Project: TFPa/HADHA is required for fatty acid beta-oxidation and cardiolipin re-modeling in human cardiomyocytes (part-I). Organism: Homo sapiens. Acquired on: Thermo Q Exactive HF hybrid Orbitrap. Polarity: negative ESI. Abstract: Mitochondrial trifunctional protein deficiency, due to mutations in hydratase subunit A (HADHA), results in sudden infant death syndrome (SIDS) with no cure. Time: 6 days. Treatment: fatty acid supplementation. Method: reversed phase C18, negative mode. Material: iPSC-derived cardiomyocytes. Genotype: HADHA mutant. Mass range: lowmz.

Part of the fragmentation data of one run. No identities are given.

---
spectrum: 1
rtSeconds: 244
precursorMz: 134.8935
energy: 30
mz: [134.8936, 99.9248, 104.9095, 73.0815]
intensity: [100, 2, 1, 1]

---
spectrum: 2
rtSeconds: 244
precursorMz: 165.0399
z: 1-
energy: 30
mz: [149.0085, 165.0400, 74.9894, 93.0000]
intensity: [100, 32, 3, 2]

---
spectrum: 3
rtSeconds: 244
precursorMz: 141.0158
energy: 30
mz: [141.0195, 139.0797, 118.5467, 95.8136, 70.3207]
intensity: [100, 27, 26, 24, 23]

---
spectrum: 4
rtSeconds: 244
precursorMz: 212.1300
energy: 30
mz: [148.1122, 146.0966, 141.0004, 92.0493, 136.0426, 156.0114, 134.0271]
intensity: [100, 47, 31, 29, 22, 18, 5]

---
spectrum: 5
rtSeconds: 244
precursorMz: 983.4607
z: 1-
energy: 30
mz: [983.4587, 281.2497, 179.8916, 78.9577, 196.8947, 116.9274, 965.4417, 180.8995, 804.4063, 461.1407]
intensity: [100, 53, 48, 44, 39, 37, 33, 32, 22, 14]

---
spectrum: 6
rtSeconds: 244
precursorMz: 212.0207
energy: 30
mz: [148.1122, 146.0965, 141.0004, 92.0493, 156.0113, 136.0426]
intensity: [100, 47, 33, 30, 23, 20]

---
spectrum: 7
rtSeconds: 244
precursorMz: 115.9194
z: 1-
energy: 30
mz: [115.9197, 89.0131, 99.9247]
intensity: [100, 41, 21]

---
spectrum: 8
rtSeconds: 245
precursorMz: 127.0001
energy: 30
mz: [86.9220, 89.0180]
intensity: [100, 92]

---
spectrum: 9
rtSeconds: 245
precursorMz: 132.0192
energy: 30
mz: [91.0291, 77.0135, 105.0448]
intensity: [100, 78, 50]

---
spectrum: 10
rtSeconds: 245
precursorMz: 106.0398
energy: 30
mz: [106.0398, 83.6459]
intensity: [100, 3]

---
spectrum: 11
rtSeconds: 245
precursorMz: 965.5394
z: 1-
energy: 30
mz: [883.5353, 281.2486, 241.0119, 303.2330, 78.9577, 152.9945, 579.2968, 223.0012, 417.2418, 597.3066]
intensity: [100, 43, 26, 26, 12, 11, 8, 7, 7, 2]

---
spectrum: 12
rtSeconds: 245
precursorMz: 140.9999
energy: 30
mz: [137.4135, 86.1776]
intensity: [100, 95]

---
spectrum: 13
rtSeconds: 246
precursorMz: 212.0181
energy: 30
mz: [148.1122, 146.0965, 92.0493, 141.0004, 136.0424, 156.0115, 134.0270]
intensity: [100, 45, 31, 29, 22, 20, 5]

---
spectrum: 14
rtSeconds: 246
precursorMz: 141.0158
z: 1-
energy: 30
mz: [141.0197, 81.5896, 124.8192, 99.4846, 113.3919]
intensity: [100, 27, 26, 25, 25]

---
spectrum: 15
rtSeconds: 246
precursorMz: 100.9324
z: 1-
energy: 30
mz: [100.9323, 99.9245]
intensity: [100, 66]

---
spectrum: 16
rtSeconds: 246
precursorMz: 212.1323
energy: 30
mz: [148.1122, 146.0965, 141.0004, 92.0492, 136.0427, 156.0115, 134.0269]
intensity: [100, 48, 29, 28, 23, 22, 6]

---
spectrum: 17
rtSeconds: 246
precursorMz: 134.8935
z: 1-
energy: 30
mz: [134.8936, 99.9241, 74.0192, 78.0466]
intensity: [100, 2, 1, 1]

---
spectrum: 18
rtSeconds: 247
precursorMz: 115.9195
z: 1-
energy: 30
mz: [115.9197, 89.0132, 99.9246]
intensity: [100, 50, 29]

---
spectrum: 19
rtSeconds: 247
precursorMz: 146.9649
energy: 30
mz: [94.7615, 93.4651, 71.1649]
intensity: [100, 99, 96]

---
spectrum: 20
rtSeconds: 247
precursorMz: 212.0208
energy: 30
mz: [148.1121, 146.0965, 92.0493, 141.0005, 156.0116, 136.0428, 134.0268]
intensity: [100, 40, 31, 29, 22, 21, 7]

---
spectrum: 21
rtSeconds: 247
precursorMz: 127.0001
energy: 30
mz: [103.3658]
intensity: [100]

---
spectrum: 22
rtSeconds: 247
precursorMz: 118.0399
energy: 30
mz: [118.0396, 100.9246, 91.0290]
intensity: [100, 32, 20]

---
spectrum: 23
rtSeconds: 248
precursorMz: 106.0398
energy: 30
mz: [106.0400, 100.7801, 75.2318]
intensity: [100, 3, 3]

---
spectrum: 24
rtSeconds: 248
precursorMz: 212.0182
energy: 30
mz: [148.1122, 146.0965, 141.0004, 92.0494, 156.0114, 136.0427, 134.0271]
intensity: [100, 41, 30, 24, 20, 19, 5]

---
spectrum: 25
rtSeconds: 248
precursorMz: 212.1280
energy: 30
mz: [148.1122, 146.0965, 141.0005, 92.0493, 136.0428, 156.0115]
intensity: [100, 48, 30, 28, 20, 19]

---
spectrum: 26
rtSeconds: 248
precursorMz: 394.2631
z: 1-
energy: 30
mz: [217.9590, 301.4248, 88.6299, 375.4916, 75.5859, 242.3899, 232.8712, 79.6807, 143.0003]
intensity: [100, 53, 48, 47, 46, 45, 43, 42, 42]

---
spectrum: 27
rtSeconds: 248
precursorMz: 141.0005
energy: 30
mz: [107.2807]
intensity: [100]

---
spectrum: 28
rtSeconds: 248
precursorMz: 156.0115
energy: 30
mz: [156.0115, 92.0493, 129.0449, 79.9797, 150.0840]
intensity: [100, 39, 3, 2, 1]

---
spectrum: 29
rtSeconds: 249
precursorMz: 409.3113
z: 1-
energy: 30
mz: [409.3112, 391.2342]
intensity: [100, 2]

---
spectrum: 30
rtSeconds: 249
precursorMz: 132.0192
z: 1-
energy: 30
mz: [91.0290, 77.0136, 72.0162]
intensity: [100, 76, 20]

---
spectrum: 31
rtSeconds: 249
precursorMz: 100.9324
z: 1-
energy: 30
mz: [100.9324, 75.9646]
intensity: [100, 1]

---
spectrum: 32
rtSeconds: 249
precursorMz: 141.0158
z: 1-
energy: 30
mz: [141.0191, 132.7050, 124.6829]
intensity: [100, 45, 43]

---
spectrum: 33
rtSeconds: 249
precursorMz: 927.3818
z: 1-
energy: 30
mz: [329.1911, 555.1727, 314.1669]
intensity: [100, 3, 3]

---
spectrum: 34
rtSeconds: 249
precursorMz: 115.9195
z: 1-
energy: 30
mz: [115.9196, 89.0134, 99.9249]
intensity: [100, 44, 26]

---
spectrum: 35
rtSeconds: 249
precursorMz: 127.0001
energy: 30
mz: [71.1341, 70.6512, 79.7173, 80.2619]
intensity: [100, 100, 95, 91]

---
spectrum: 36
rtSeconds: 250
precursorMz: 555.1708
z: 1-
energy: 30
mz: [555.1714, 78.9578, 163.0158, 329.1918, 213.0348, 224.9720]
intensity: [100, 26, 19, 3, 3, 1]

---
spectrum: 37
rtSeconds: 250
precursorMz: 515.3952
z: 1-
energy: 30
mz: [392.2980, 136.1066, 100.8740, 99.9263, 75.1029]
intensity: [100, 97, 96, 86, 82]

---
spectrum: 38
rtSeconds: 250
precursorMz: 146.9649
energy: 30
mz: [90.2168]
intensity: [100]

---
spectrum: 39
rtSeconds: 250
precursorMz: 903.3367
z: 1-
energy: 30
mz: [329.1908, 327.1385, 794.5363, 176.9684, 181.2246, 302.9001]
intensity: [100, 6, 5, 5, 5, 4]

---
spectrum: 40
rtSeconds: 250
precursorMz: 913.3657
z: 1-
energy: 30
mz: [555.1711, 329.1913, 78.9577, 163.0159]
intensity: [100, 39, 14, 10]

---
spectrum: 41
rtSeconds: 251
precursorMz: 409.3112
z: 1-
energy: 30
mz: [409.3112, 391.2348, 304.2455]
intensity: [100, 2, 1]

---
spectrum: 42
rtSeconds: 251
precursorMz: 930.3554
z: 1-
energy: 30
mz: [330.1949, 331.1981, 329.1922, 555.1733, 332.2009, 556.1799, 501.3371, 328.0681, 477.9313, 225.9798]
intensity: [100, 78, 67, 14, 10, 10, 7, 6, 6, 6]

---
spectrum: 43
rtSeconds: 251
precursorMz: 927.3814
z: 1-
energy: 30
mz: [329.1911, 555.1707, 314.1675]
intensity: [100, 4, 3]

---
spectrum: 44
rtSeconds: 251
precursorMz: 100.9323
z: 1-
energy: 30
mz: [100.9323, 99.9246]
intensity: [100, 66]

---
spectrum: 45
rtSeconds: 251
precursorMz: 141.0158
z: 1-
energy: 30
mz: [141.0197, 87.7230]
intensity: [100, 50]

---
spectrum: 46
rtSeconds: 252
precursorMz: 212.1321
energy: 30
mz: [148.1122, 146.0965, 141.0006, 92.0493, 156.0116, 136.0426, 134.0271]
intensity: [100, 46, 32, 27, 22, 21, 6]

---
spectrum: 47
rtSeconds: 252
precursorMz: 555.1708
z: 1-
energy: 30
mz: [555.1710, 78.9577, 163.0157, 329.1915, 224.9722, 133.0048]
intensity: [100, 26, 17, 1, 1, 1]

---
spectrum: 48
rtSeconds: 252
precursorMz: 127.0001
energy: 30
mz: [95.0805, 84.0750, 80.1164, 92.9197, 77.0719, 74.9615, 90.9718, 86.9215, 102.9120, 112.9122]
intensity: [100, 96, 90, 89, 89, 86, 86, 83, 81, 79]

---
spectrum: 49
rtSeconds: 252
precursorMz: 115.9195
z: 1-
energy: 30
mz: [115.9194, 89.0133, 99.9244, 79.0437, 89.0495]
intensity: [100, 44, 28, 5, 5]

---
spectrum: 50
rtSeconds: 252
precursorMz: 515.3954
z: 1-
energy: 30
mz: [214.8158, 214.7917, 428.4371, 305.1110, 363.8293]
intensity: [100, 77, 30, 30, 27]

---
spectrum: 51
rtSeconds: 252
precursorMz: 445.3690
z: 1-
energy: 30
mz: [177.0913, 162.0677, 331.2670, 313.2569, 176.0827, 218.2713]
intensity: [100, 68, 9, 4, 3, 2]

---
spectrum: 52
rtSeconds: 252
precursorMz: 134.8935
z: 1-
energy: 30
mz: [134.8936, 99.9244, 110.8974]
intensity: [100, 2, 1]

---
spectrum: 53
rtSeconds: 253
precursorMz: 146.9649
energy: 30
mz: [115.0377, 134.4276, 137.9928]
intensity: [100, 97, 91]

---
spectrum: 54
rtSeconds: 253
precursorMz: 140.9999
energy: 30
mz: [79.3374]
intensity: [100]

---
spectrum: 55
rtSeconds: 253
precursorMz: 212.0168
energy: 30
mz: [148.1122, 146.0965, 141.0005, 92.0494, 156.0114, 136.0426, 134.0270]
intensity: [100, 45, 29, 25, 21, 21, 6]

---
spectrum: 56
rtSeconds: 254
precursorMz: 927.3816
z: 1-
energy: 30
mz: [329.1909, 555.1716, 304.2487, 329.2367]
intensity: [100, 4, 2, 2]

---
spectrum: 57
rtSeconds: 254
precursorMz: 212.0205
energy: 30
mz: [148.1122, 146.0965, 92.0493, 141.0004, 136.0426, 156.0115, 134.0271]
intensity: [100, 43, 29, 29, 25, 19, 6]

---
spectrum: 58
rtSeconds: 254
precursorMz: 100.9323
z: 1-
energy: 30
mz: [100.9323, 99.9246]
intensity: [100, 62]

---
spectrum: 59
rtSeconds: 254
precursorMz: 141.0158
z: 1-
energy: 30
mz: [141.0194, 97.9085, 94.7105]
intensity: [100, 68, 61]

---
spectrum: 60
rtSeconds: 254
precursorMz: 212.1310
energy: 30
mz: [148.1122, 146.0966, 141.0005, 92.0493, 136.0426, 156.0116, 134.0268]
intensity: [100, 47, 33, 29, 23, 22, 6]

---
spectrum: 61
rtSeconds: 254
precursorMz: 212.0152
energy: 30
mz: [148.1122, 146.0965, 141.0006, 92.0494, 136.0428, 156.0114, 212.0125, 134.0271]
intensity: [100, 46, 34, 30, 23, 22, 8, 5]

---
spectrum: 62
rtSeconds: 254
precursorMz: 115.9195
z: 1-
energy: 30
mz: [115.9196, 89.0134, 99.9251]
intensity: [100, 45, 10]

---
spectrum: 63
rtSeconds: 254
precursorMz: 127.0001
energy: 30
mz: [79.4390]
intensity: [100]

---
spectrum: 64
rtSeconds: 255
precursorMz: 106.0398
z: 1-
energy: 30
mz: [106.0399, 90.0085, 89.1495, 82.6477]
intensity: [100, 4, 3, 3]

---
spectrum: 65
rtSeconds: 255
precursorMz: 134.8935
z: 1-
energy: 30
mz: [134.8935, 99.9246, 114.0483, 86.9456]
intensity: [100, 1, 1, 1]

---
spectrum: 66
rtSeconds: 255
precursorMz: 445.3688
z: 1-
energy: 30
mz: [177.0913, 162.0679, 331.2668, 313.2567, 304.2536, 191.0550, 366.8584, 169.1245, 203.8023]
intensity: [100, 63, 30, 16, 7, 4, 4, 3, 3]

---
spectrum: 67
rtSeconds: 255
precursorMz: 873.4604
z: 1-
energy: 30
mz: [873.4587, 152.9948, 196.8942, 501.1720, 78.9578, 236.9263, 179.8910, 281.2478, 180.8990, 116.9274]
intensity: [100, 29, 28, 28, 22, 12, 11, 10, 8, 7]

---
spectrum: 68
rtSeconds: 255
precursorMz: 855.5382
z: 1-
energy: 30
mz: [281.2487, 773.5355, 152.9947]
intensity: [100, 31, 2]

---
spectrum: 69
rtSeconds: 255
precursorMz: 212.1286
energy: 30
mz: [148.1122, 146.0966, 141.0004, 92.0493, 156.0117, 136.0426, 134.0266]
intensity: [100, 39, 27, 26, 20, 17, 5]

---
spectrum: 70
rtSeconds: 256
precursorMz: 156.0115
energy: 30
mz: [156.0115, 92.0494, 78.9717, 72.9137]
intensity: [100, 33, 1, 1]

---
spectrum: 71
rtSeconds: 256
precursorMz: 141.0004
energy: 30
mz: [85.0387, 131.8402]
intensity: [100, 93]

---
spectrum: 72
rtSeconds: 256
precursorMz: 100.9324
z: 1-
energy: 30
mz: [100.9324, 99.9246]
intensity: [100, 67]

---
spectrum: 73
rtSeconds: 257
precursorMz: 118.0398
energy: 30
mz: [118.0397, 91.0289]
intensity: [100, 46]

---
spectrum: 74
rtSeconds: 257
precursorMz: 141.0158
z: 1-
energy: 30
mz: [141.0195, 114.0092, 82.9212]
intensity: [100, 37, 22]

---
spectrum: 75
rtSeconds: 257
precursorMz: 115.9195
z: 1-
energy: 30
mz: [115.9196, 89.0133, 99.9246]
intensity: [100, 45, 10]

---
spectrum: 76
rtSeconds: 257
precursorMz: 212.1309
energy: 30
mz: [148.1122, 146.0965, 92.0494, 141.0005, 156.0114, 136.0427, 134.0270]
intensity: [100, 48, 31, 31, 25, 22, 6]

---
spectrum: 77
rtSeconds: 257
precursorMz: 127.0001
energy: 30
mz: [107.2758, 85.8608, 86.4108]
intensity: [100, 87, 85]

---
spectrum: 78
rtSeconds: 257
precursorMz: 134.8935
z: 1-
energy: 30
mz: [134.8936, 99.9246]
intensity: [100, 2]

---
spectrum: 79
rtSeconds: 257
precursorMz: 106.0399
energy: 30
mz: [106.0400]
intensity: [100]

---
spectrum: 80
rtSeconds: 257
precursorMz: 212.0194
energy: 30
mz: [148.1122, 146.0966, 141.0004, 92.0493, 136.0427, 156.0113]
intensity: [100, 42, 32, 30, 22, 19]

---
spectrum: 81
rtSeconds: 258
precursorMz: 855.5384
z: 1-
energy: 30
mz: [281.2487, 773.5347, 152.9953]
intensity: [100, 39, 3]

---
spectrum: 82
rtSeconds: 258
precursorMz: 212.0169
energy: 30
mz: [148.1122, 146.0965, 141.0005, 92.0494, 136.0426, 156.0115]
intensity: [100, 44, 32, 28, 20, 18]

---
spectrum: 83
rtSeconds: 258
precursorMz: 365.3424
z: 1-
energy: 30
mz: [365.3427, 115.9683, 305.3354, 243.1721]
intensity: [100, 1, 1, 1]

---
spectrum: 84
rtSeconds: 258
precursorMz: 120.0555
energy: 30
mz: [120.0556, 98.0527]
intensity: [100, 5]

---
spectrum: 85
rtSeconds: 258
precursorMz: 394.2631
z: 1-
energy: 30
mz: [220.6833, 74.3802, 119.6276, 104.1043, 113.9068, 134.6591]
intensity: [100, 79, 70, 70, 65, 63]

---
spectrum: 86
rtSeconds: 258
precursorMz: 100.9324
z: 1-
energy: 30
mz: [100.9324, 79.8779]
intensity: [100, 1]

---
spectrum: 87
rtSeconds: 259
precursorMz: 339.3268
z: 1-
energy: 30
mz: [339.3269, 163.1121]
intensity: [100, 1]

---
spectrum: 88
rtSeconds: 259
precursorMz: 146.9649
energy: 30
mz: [76.7454, 80.1708, 73.0898, 71.5791, 70.1747]
intensity: [100, 84, 80, 77, 73]

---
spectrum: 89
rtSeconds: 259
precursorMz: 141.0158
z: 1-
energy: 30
mz: [141.0201, 141.0458]
intensity: [100, 72]

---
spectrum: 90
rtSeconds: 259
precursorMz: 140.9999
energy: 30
mz: [133.3269, 76.2423, 77.4868]
intensity: [100, 95, 93]

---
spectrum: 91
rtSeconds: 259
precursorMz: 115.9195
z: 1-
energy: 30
mz: [115.9195, 89.0133, 99.9244, 106.8572]
intensity: [100, 42, 30, 6]

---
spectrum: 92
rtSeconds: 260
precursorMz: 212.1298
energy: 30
mz: [148.1122, 146.0965, 141.0003, 92.0494, 156.0114, 136.0427, 134.0272]
intensity: [100, 49, 35, 32, 21, 20, 6]

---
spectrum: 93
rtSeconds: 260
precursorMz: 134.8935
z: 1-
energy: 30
mz: [134.8936, 99.9247]
intensity: [100, 2]

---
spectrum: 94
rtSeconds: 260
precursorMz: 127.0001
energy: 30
mz: [74.2379, 77.1024, 88.9026, 82.1722]
intensity: [100, 92, 89, 85]

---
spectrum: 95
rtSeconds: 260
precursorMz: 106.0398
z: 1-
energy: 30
mz: [106.0399]
intensity: [100]

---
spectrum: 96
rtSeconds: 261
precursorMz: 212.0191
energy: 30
mz: [148.1122, 146.0965, 141.0005, 92.0492, 156.0115, 136.0426]
intensity: [100, 43, 31, 27, 21, 20]

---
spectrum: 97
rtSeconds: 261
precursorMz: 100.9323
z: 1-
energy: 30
mz: [100.9323, 99.9246]
intensity: [100, 72]

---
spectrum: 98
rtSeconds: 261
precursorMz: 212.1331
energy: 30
mz: [148.1121, 146.0966, 141.0006, 92.0493, 136.0425, 156.0115, 134.0271]
intensity: [100, 48, 34, 32, 22, 21, 6]

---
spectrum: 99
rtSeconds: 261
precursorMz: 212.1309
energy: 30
mz: [148.1121, 146.0965, 141.0005, 92.0492, 136.0426, 156.0116, 134.0271]
intensity: [100, 46, 32, 29, 22, 22, 5]

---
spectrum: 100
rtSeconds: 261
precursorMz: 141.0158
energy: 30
mz: [141.0193, 130.9850, 127.9270, 81.8705]
intensity: [100, 50, 47, 46]

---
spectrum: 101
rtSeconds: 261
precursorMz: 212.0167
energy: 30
mz: [148.1122, 146.0965, 92.0494, 141.0004, 156.0114, 136.0426]
intensity: [100, 47, 31, 30, 23, 20]

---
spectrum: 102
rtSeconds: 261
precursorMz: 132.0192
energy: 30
mz: [91.0291, 77.0134, 72.0556]
intensity: [100, 94, 42]

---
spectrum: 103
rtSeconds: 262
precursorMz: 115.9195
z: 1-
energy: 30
mz: [115.9194, 89.0131, 99.9244]
intensity: [100, 57, 32]

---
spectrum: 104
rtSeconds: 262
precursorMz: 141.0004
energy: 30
mz: [99.8983, 132.0789]
intensity: [100, 72]

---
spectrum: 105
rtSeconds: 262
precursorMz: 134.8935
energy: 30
mz: [134.8936, 99.9246]
intensity: [100, 1]

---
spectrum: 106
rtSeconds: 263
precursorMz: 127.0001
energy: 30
mz: [74.3238, 89.6233, 91.9801]
intensity: [100, 95, 95]

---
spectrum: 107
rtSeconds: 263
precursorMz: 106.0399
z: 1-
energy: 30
mz: [106.0399, 83.9635]
intensity: [100, 4]

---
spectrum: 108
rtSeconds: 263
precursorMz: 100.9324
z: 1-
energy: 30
mz: [100.9324, 90.1192]
intensity: [100, 1]

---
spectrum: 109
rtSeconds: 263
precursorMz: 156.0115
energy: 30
mz: [156.0115, 92.0493, 79.9801, 129.0450, 78.9721]
intensity: [100, 42, 2, 2, 1]

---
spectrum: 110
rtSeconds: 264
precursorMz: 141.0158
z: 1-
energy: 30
mz: [141.0195, 114.0086, 85.0560, 111.1482]
intensity: [100, 29, 28, 28]

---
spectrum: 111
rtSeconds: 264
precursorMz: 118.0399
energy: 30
mz: [118.0389, 91.0290, 100.9246]
intensity: [100, 58, 17]

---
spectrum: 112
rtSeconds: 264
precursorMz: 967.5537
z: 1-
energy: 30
mz: [885.5519, 281.2487, 305.2487, 241.0117, 78.9576, 152.9948, 579.2957, 417.2430, 96.9684, 297.0366]
intensity: [100, 63, 50, 35, 16, 14, 12, 5, 5, 4]

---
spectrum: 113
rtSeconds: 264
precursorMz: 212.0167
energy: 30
mz: [148.1122, 146.0965, 92.0493, 141.0004, 156.0118, 136.0426]
intensity: [100, 41, 31, 29, 21, 20]

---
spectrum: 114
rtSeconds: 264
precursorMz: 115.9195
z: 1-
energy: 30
mz: [115.9194, 89.0132, 99.9244]
intensity: [100, 66, 20]

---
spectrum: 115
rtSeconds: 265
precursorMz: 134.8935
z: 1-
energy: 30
mz: [134.8936, 99.9245, 99.9880]
intensity: [100, 2, 1]

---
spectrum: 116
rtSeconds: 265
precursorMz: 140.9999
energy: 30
mz: [114.0085, 86.0770]
intensity: [100, 65]

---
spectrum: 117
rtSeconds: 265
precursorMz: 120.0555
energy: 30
mz: [120.0553, 92.4430, 85.8839]
intensity: [100, 6, 6]

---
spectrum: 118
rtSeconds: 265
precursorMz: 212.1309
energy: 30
mz: [148.1122, 146.0964, 141.0005, 92.0493, 136.0424, 156.0113]
intensity: [100, 44, 31, 27, 22, 21]
